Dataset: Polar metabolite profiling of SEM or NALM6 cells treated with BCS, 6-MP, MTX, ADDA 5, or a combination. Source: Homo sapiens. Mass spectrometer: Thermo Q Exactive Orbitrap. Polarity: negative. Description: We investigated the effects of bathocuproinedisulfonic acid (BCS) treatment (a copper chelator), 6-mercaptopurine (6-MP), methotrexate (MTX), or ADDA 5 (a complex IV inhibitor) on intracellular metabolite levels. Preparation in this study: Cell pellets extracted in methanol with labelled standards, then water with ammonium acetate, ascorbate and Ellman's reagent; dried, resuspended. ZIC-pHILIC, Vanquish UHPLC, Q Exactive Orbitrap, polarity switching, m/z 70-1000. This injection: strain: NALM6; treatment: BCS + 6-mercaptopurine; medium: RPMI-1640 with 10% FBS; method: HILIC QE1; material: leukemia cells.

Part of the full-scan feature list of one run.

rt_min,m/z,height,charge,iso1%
2.24,115.004,1.3e6,-,-
2.24,338.100,1.0e6,-,-
2.24,273.067,8.8e5,-,-
2.24,393.982,8.5e5,-,-
2.24,582.095,7.2e5,1,23
2.24,185.987,5.1e5,-,-
2.24,237.125,4.6e5,-,-
2.26,279.045,3.0e6,1,14
2.26,614.121,5.1e5,-,-
2.27,138.020,6.9e6,1,7
2.27,115.077,5.8e6,-,-
2.27,165.041,5.7e6,-,-
2.27,381.002,5.1e6,1,15
2.27,267.063,4.3e6,-,-
2.27,362.046,4.3e6,1,18
2.27,274.003,4.0e6,-,-
2.27,267.099,3.7e6,1,9
2.27,129.092,3.6e6,-,-
2.27,458.068,3.6e6,1,16
2.27,135.050,3.4e6,-,-
2.27,245.972,3.4e6,-,-
2.27,232.073,3.2e6,-,-
2.27,520.068,3.2e6,1,23
2.27,149.072,3.0e6,-,-
2.27,584.111,3.0e6,1,23
2.27,171.103,3.0e6,-,-
2.27,237.088,3.0e6,1,8
2.27,505.123,3.0e6,1,27
2.27,197.996,2.9e6,-,-
2.27,318.056,2.6e6,1,8
2.27,260.050,2.6e6,1,13
2.27,348.067,2.3e6,1,38
2.27,260.029,2.3e6,2,34
2.27,471.993,2.2e6,1,20
2.27,424.992,2.1e6,-,-
2.27,212.075,2.1e6,1,15
2.27,339.084,2.0e6,1,25
2.27,207.078,2.0e6,-,-
2.27,204.078,1.8e6,-,-
2.27,177.067,1.8e6,-,-
